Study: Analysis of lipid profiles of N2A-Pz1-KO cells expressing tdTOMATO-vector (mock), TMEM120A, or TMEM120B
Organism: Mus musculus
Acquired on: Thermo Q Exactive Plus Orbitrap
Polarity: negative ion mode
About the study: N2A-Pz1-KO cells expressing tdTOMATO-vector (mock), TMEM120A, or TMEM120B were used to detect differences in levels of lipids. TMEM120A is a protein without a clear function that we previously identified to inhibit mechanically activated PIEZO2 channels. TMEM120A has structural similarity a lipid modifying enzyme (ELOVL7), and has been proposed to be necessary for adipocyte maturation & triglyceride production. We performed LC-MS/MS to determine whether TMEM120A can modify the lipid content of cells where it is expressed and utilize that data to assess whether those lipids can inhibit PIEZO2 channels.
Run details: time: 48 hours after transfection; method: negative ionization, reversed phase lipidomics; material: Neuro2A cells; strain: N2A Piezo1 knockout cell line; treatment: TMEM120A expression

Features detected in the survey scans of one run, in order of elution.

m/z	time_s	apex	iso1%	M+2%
425.3037	649	2.4e5	28	23
397.2358	649	9.5e4	-	-
389.3269	649	9.2e4	-	-
529.4232	649	8.5e4	-	-
452.3224	649	6.1e4	-	-
306.0263	649	5.8e4	-	-
405.2834	649	5.8e4	-	-
289.1938	649	5.8e4	-	-
429.2451	649	5.3e4	47	86
227.0540	650	3.1e5	-	-
435.3325	650	1.0e5	-	-
581.2292	650	9.8e4	47	-
403.2076	650	5.1e4	-	-
615.3474	650	4.9e4	-	-
217.0029	651	2.5e5	10	-
548.3327	651	2.2e5	-	-
239.0337	651	7.6e4	-	-
696.3481	651	5.4e4	-	-
304.0521	651	5.0e4	-	-
547.3067	652	4.9e4	-	-
291.0073	652	1.1e5	-	-
740.5087	653	1.4e5	51	19
233.0296	653	7.1e4	-	-
373.0102	653	9.6e4	-	-
630.3363	653	8.1e4	-	-
237.0409	653	5.3e4	-	-
614.3440	654	1.5e5	-	-
549.3359	654	6.9e4	-	-
594.4134	654	6.7e4	48	-
217.0030	655	2.3e5	-	-
347.2414	656	2.4e5	-	-
469.0289	656	1.3e5	-	-
323.2201	656	3.3e5	21	-
242.1761	656	1.3e5	-	-
405.2231	656	1.1e5	25	-
367.0385	656	1.0e5	-	-
387.0259	657	2.8e5	15	-
337.2050	657	7.2e4	-	-
487.2261	657	6.9e4	-	-
783.5242	659	1.8e5	26	-
